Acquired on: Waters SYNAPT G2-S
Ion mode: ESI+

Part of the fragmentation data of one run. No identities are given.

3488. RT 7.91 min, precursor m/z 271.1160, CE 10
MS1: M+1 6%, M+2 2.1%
68.923: 648,
145.073: 826,
170.902: 652,
176.899: 609,
221.928: 1000,
226.116: 609

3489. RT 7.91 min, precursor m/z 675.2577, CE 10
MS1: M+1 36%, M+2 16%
77.985: 6,
238.178: 5,
254.021: 6,
281.964: 8,
313.084: 5,
348.327: 18,
355.431: 142,
357.094: 7,
425.180: 11,
482.801: 5,
488.752: 7,
498.836: 5,
528.393: 12,
548.256: 10,
575.978: 7,
604.616: 9,
652.199: 8,
664.535: 6,
666.689: 12,
675.256: 1000

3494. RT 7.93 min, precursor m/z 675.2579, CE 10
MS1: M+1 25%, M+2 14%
232.776: 7,
235.989: 109,
316.139: 7,
383.194: 12,
388.234: 12,
397.661: 9,
409.338: 7,
411.249: 7,
421.116: 11,
424.314: 13,
426.114: 8,
485.745: 11,
506.314: 7,
511.464: 17,
524.733: 8,
543.407: 8,
543.837: 9,
557.037: 13,
625.105: 11,
650.453: 7,
673.284: 7,
675.259: 1000

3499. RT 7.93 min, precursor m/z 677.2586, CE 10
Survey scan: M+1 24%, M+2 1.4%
72.903: 23,
88.930: 42,
123.145: 25,
214.756: 33,
267.717: 23,
308.035: 38,
340.857: 38,
350.287: 25,
353.152: 50,
412.499: 25,
429.307: 23,
448.149: 63,
465.684: 32,
469.659: 25,
521.209: 23,
527.673: 43,
587.254: 23,
587.621: 28,
620.489: 25,
629.280: 55,
647.518: 33,
677.259: 1000

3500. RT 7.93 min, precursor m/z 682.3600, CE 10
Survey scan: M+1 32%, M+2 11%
61.968: 35,
85.063: 35,
128.072: 37,
181.084: 59,
294.018: 50,
296.973: 42,
420.226: 37,
424.341: 62,
437.252: 84,
440.021: 59,
443.111: 206,
496.651: 37,
502.757: 40,
511.069: 74,
521.258: 37,
536.077: 55,
540.534: 69,
581.100: 55,
620.602: 37,
635.835: 69,
664.927: 50,
682.356: 1000

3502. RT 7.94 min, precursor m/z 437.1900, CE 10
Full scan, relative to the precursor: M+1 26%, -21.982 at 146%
64.996: 60,
75.063: 102,
170.995: 89,
260.175: 98,
303.282: 81,
321.329: 68,
333.095: 77,
437.187: 1000

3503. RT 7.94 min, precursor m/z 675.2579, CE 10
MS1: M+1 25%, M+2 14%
512.129: 6,
572.286: 8,
612.664: 9,
627.230: 5,
630.863: 7,
630.894: 6,
675.259: 1000

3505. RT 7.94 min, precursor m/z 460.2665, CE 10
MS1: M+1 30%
98.972: 677,
107.084: 452,
119.085: 613,
120.087: 936,
122.858: 452,
133.064: 516,
135.079: 548,
141.105: 1000,
260.906: 484,
320.055: 452,
427.786: 452,
460.262: 484

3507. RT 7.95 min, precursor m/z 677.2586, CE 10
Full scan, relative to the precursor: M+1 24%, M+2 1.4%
128.074: 26,
296.967: 51,
455.665: 84,
491.988: 26,
551.535: 26,
675.261: 61,
677.256: 1000

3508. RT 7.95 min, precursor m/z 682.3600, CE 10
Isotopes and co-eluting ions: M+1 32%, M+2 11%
63.893: 31,
91.928: 29,
247.121: 52,
272.122: 45,
317.729: 64,
318.798: 31,
344.126: 47,
402.262: 31,
505.356: 29,
631.935: 43,
671.579: 29,
674.340: 47,
682.357: 1000

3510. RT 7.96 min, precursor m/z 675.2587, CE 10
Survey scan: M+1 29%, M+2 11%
117.943: 7,
313.002: 7,
345.994: 8,
406.721: 9,
431.160: 21,
434.889: 7,
439.356: 12,
448.367: 8,
474.855: 8,
481.555: 12,
490.342: 10,
519.260: 8,
545.198: 9,
570.625: 10,
581.361: 7,
604.972: 12,
624.899: 10,
630.227: 10,
661.876: 9,
670.665: 10,
671.709: 24,
675.256: 1000

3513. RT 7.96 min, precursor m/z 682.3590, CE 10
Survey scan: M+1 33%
170.857: 375,
247.121: 142,
372.963: 181,
379.976: 136,
401.382: 168,
421.317: 97,
447.209: 123,
468.945: 265,
492.559: 91,
494.163: 175,
537.502: 214,
639.033: 129,
650.281: 97,
682.356: 1000

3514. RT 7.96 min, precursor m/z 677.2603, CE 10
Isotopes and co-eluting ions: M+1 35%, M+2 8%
73.023: 104,
101.019: 67,
113.939: 72,
245.177: 67,
305.972: 121,
363.178: 96,
370.292: 251,
422.184: 96,
530.420: 140,
534.479: 72,
541.197: 67,
542.771: 111,
631.720: 67,
637.167: 67,
677.259: 1000

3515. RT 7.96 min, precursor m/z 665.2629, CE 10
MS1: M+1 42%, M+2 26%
74.079: 300,
85.062: 433,
100.943: 280,
104.054: 320,
158.850: 280,
240.018: 1000,
346.993: 300,
442.141: 340,
530.814: 300,
620.921: 560,
627.717: 280,
647.003: 780

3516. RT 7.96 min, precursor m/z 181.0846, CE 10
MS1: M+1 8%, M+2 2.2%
55.033: 685,
87.098: 652,
92.106: 652,
98.959: 913,
114.043: 652,
139.986: 1000,
173.208: 652

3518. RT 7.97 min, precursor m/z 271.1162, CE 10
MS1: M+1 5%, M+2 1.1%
60.759: 341,
84.836: 318,
111.236: 318,
114.360: 341,
157.898: 432,
206.347: 1000,
271.113: 455

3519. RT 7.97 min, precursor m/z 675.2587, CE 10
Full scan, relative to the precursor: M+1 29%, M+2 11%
212.897: 23,
216.082: 17,
244.083: 13,
272.284: 15,
366.664: 13,
457.936: 28,
512.251: 23,
533.152: 16,
535.642: 17,
551.898: 32,
567.500: 13,
573.206: 16,
580.299: 13,
631.190: 15,
634.610: 13,
637.253: 21,
647.776: 42,
675.257: 1000

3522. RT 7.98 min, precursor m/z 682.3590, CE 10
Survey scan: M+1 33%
74.937: 700,
503.393: 750,
507.506: 750,
524.168: 800,
583.972: 800,
618.109: 750,
631.443: 800,
642.844: 750,
666.471: 700,
682.355: 1000

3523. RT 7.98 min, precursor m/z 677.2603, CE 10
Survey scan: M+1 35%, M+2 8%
238.736: 296,
378.258: 259,
388.932: 296,
490.686: 445,
533.303: 278,
637.754: 278,
657.182: 556,
677.261: 1000

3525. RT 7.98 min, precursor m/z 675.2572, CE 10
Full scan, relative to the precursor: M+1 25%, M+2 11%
53.999: 104,
153.056: 111,
415.821: 172,
458.687: 104,
460.291: 172,
491.664: 112,
539.717: 187,
573.183: 239,
585.844: 172,
587.856: 112,
629.654: 127,
675.259: 1000

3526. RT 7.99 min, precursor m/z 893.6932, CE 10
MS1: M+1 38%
166.092: 82,
297.162: 82,
365.272: 190,
503.208: 342,
572.736: 92,
662.226: 82,
664.234: 136,
704.640: 76,
733.516: 103,
750.401: 87,
757.725: 103,
766.392: 141,
797.882: 125,
817.864: 120,
824.971: 185,
858.572: 82,
893.689: 1000

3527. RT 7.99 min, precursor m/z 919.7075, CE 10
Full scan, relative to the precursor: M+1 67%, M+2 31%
107.901: 151,
200.856: 81,
234.790: 87,
258.161: 81,
323.934: 81,
358.702: 134,
495.979: 81,
532.715: 81,
587.921: 134,
635.420: 93,
642.629: 93,
713.591: 134,
719.200: 227,
736.000: 99,
760.564: 169,
777.147: 128,
783.441: 116,
832.990: 110,
858.379: 134,
882.980: 256,
919.709: 1000

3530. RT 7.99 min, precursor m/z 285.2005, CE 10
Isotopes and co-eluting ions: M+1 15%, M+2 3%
84.960: 244,
93.096: 163,
102.097: 163,
107.136: 163,
108.978: 163,
204.152: 163,
270.042: 512,
285.201: 1000

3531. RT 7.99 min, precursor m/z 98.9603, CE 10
72.131: 1000

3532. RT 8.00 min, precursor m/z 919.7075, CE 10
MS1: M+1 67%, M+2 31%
81.097: 95,
128.878: 70,
228.972: 70,
388.195: 70,
411.871: 75,
433.328: 70,
666.898: 70,
677.647: 160,
749.991: 75,
787.060: 75,
793.556: 85,
822.990: 75,
825.827: 140,
832.872: 180,
835.637: 75,
858.890: 175,
869.595: 225,
919.715: 1000

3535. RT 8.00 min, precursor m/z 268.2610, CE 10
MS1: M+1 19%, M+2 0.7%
82.879: 539,
131.891: 616,
147.010: 539,
166.148: 616,
171.863: 1000,
172.062: 539,
246.853: 539,
265.814: 616

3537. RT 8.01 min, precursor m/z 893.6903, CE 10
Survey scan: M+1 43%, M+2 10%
51.068: 48,
63.902: 48,
73.879: 48,
75.039: 51,
83.033: 51,
181.997: 51,
320.922: 48,
328.756: 48,
336.229: 85,
355.845: 105,
469.286: 51,
486.479: 82,
560.521: 126,
643.246: 51,
711.418: 82,
719.573: 48,
727.090: 58,
770.224: 51,
813.738: 150,
821.105: 65,
889.681: 51,
893.695: 1000

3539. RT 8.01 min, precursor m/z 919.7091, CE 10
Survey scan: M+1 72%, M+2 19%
64.885: 68,
291.830: 59,
299.768: 59,
496.807: 102,
516.161: 64,
525.203: 59,
541.806: 97,
557.813: 165,
560.832: 127,
621.757: 68,
621.846: 68,
674.684: 81,
747.606: 182,
795.012: 81,
838.869: 59,
905.147: 64,
919.697: 1000

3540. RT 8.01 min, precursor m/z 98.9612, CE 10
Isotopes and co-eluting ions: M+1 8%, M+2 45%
52.817: 331,
62.345: 203,
65.284: 217,
78.320: 217,
95.950: 1000

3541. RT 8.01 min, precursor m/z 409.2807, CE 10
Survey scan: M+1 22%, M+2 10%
64.893: 348,
72.970: 348,
122.973: 944,
130.907: 348,
187.808: 373,
202.072: 944,
240.928: 348,
250.269: 373,
256.811: 944,
309.813: 373,
352.919: 397,
409.280: 1000

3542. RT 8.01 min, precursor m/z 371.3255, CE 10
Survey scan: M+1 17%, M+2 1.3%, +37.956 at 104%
60.939: 178,
76.919: 167,
125.964: 722,
137.921: 256,
176.897: 200,
223.076: 278,
233.046: 489,
240.072: 200,
255.230: 378,
268.261: 1000,
269.264: 378,
269.725: 289,
332.822: 156

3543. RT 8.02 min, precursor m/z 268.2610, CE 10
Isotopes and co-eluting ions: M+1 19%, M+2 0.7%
65.021: 246,
69.919: 246,
116.889: 263,
158.856: 263,
183.139: 263,
185.040: 667,
268.261: 1000

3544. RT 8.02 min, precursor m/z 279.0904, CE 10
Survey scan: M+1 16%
59.004: 194,
66.071: 208,
78.051: 194,
108.861: 208,
153.067: 319,
172.988: 333,
199.857: 264,
201.042: 564,
201.051: 378,
202.049: 695,
224.902: 222,
240.888: 417,
248.880: 458,
256.304: 333,
279.089: 1000

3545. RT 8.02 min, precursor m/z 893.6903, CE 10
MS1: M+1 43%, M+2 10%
92.925: 101,
128.151: 94,
269.174: 101,
366.770: 101,
412.184: 101,
418.351: 108,
611.097: 101,
637.117: 108,
651.896: 101,
731.960: 94,
742.461: 101,
785.522: 277,
893.702: 1000

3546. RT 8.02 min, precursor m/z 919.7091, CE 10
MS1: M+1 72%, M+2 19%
56.082: 43,
157.978: 40,
279.696: 46,
538.803: 69,
557.805: 89,
608.653: 46,
681.101: 43,
696.124: 40,
743.885: 43,
812.284: 43,
846.739: 54,
847.067: 118,
850.669: 43,
902.817: 72,
919.708: 1000

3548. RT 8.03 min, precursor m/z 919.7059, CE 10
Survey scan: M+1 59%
65.088: 121,
78.891: 96,
155.058: 134,
364.126: 115,
411.681: 122,
414.968: 122,
418.811: 96,
425.435: 288,
497.194: 102,
498.723: 96,
498.962: 96,
502.785: 153,
548.221: 147,
604.708: 96,
760.736: 115,
767.750: 102,
777.257: 134,
822.250: 237,
826.550: 288,
842.643: 249,
919.698: 1000,
919.711: 519

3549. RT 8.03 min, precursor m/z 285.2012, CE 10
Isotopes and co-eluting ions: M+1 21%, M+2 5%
50.975: 179,
65.083: 217,
120.972: 230,
149.067: 268,
195.191: 192,
200.912: 307,
246.930: 179,
276.931: 269,
280.755: 179,
285.200: 1000

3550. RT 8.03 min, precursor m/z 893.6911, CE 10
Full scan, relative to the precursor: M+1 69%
177.152: 87,
266.278: 76,
311.719: 82,
317.093: 76,
335.785: 76,
345.075: 310,
458.956: 76,
469.755: 82,
490.794: 293,
499.488: 76,
664.001: 103,
709.891: 103,
748.207: 82,
866.995: 141,
893.688: 1000

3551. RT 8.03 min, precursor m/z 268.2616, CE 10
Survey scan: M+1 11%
52.024: 187,
91.905: 200,
112.037: 238,
129.021: 413,
141.919: 213,
166.936: 1000,
221.092: 293,
223.147: 307,
254.247: 373

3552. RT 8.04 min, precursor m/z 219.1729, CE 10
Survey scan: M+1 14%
117.069: 352,
126.996: 189,
132.063: 189,
161.131: 554,
180.086: 336,
219.170: 1000,
219.176: 284

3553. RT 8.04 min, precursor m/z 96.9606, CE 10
53.549: 824,
62.791: 1000,
63.659: 1000,
69.196: 824,
77.308: 824,
86.849: 941

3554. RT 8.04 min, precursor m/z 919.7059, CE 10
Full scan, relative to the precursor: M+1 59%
121.940: 139,
304.798: 130,
423.893: 139,
434.210: 305,
573.520: 333,
621.489: 139,
648.843: 287,
780.440: 194,
791.129: 148,
817.337: 666,
872.300: 130,
883.340: 130,
899.503: 407,
903.738: 268,
919.704: 1000

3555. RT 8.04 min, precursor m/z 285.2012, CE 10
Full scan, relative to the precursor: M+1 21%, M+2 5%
104.952: 43,
152.108: 104,
229.998: 40,
240.984: 49,
243.889: 46,
250.026: 1000,
250.048: 40,
250.090: 46,
274.829: 55

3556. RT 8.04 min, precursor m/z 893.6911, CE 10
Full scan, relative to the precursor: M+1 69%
51.992: 58,
93.929: 58,
102.021: 58,
223.896: 58,
278.085: 54,
326.997: 171,
513.391: 54,
519.828: 58,
615.612: 54,
739.090: 54,
792.278: 58,
831.455: 70,
863.913: 78,
893.688: 1000

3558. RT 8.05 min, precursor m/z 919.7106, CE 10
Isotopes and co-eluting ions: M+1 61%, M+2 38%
66.005: 62,
186.870: 62,
240.082: 145,
243.966: 79,
248.043: 62,
249.941: 66,
314.771: 79,
315.697: 62,
319.844: 100,
352.735: 112,
431.317: 62,
458.432: 91,
564.939: 112,
651.954: 62,
704.213: 133,
758.580: 166,
788.543: 112,
807.827: 75,
819.072: 79,
895.692: 108,
913.956: 166,
919.709: 1000

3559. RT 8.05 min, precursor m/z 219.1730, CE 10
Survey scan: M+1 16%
64.981: 424,
99.902: 455,
118.920: 727,
133.061: 545,
133.104: 450,
136.931: 485,
147.136: 455,
182.081: 1000,
203.141: 939,
219.171: 849

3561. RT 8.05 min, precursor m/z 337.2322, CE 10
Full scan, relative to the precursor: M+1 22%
122.974: 261,
200.114: 206,
223.283: 536,
321.316: 536,
337.237: 1000

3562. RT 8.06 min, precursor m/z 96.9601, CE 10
85.515: 1000

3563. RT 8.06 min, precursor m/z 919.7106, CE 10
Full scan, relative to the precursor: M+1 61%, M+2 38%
68.914: 89,
74.023: 107,
102.086: 95,
104.996: 83,
128.134: 83,
287.241: 83,
497.575: 83,
527.219: 113,
731.902: 273,
732.611: 83,
759.814: 89,
777.031: 95,
786.459: 155,
832.643: 285,
893.701: 95,
906.730: 83,
919.711: 1000

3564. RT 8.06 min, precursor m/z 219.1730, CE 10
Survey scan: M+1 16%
92.062: 137,
133.103: 239,
165.067: 128,
177.161: 128,
203.128: 179,
209.059: 239,
219.175: 1000

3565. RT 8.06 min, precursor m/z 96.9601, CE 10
60.884: 1000,
70.812: 941

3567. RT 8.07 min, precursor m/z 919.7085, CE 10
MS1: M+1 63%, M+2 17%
216.946: 406,
248.195: 284,
340.318: 203,
356.415: 203,
513.908: 338,
534.255: 216,
549.144: 216,
554.608: 1000,
558.795: 270,
564.029: 284,
609.093: 216,
629.522: 203,
677.456: 459,
714.820: 203,
727.099: 351,
756.348: 297,
760.351: 487,
814.534: 203,
876.187: 216,
876.815: 216,
898.064: 284,
919.701: 500

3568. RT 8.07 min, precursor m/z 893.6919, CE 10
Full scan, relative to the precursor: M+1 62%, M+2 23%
87.975: 95,
110.953: 95,
263.078: 109,
342.698: 102,
477.495: 102,
505.584: 102,
535.951: 122,
537.495: 95,
537.639: 95,
542.021: 102,
546.843: 102,
559.389: 116,
562.536: 150,
572.757: 102,
637.521: 136,
656.535: 265,
675.321: 116,
681.897: 109,
700.048: 122,
717.373: 122,
801.219: 313,
893.695: 1000

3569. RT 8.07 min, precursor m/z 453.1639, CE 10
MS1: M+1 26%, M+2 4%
95.085: 426,
115.897: 319,
198.857: 298,
236.966: 340,
245.766: 319,
328.406: 298,
374.442: 340,
410.210: 1000,
410.223: 912,
412.208: 298,
413.265: 809

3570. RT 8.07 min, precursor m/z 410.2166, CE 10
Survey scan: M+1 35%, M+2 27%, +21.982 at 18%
75.031: 364,
91.054: 886,
228.845: 318,
252.221: 318,
253.070: 682,
258.760: 818,
291.042: 341,
336.152: 545,
410.215: 1000

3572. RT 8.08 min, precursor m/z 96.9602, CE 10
51.458: 911,
59.723: 938,
64.841: 938,
72.633: 1000,
92.060: 875

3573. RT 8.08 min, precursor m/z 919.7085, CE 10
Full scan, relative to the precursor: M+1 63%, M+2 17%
68.962: 56,
77.934: 56,
109.861: 52,
205.219: 52,
208.927: 56,
459.380: 60,
503.301: 64,
508.404: 146,
527.791: 75,
643.671: 52,
670.861: 60,
706.918: 97,
722.554: 105,
733.947: 71,
738.805: 67,
785.590: 131,
886.913: 52,
894.714: 52,
919.703: 1000

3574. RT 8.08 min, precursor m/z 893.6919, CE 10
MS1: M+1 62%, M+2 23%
106.911: 104,
125.893: 104,
135.151: 112,
196.096: 119,
240.213: 112,
560.028: 261,
597.293: 104,
602.753: 104,
618.756: 172,
666.672: 112,
688.124: 104,
707.960: 246,
736.436: 142,
755.369: 112,
759.825: 112,
768.013: 127,
802.231: 142,
893.695: 1000

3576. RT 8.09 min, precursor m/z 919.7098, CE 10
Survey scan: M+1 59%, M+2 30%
85.910: 90,
90.968: 103,
103.964: 96,
123.137: 90,
180.209: 90,
225.232: 90,
255.993: 122,
256.304: 90,
311.793: 96,
329.150: 96,
483.256: 147,
497.819: 154,
611.162: 160,
648.526: 96,
682.399: 211,
689.922: 173,
752.058: 96,
755.966: 96,
821.481: 103,
844.249: 224,
895.765: 103,
919.711: 1000

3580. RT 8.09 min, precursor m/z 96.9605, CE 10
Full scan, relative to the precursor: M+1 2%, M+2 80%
57.975: 899,
63.744: 843,
63.760: 1000,
64.430: 899,
69.867: 955,
70.201: 843,
70.679: 897,
72.961: 899,
74.267: 787,
87.149: 843
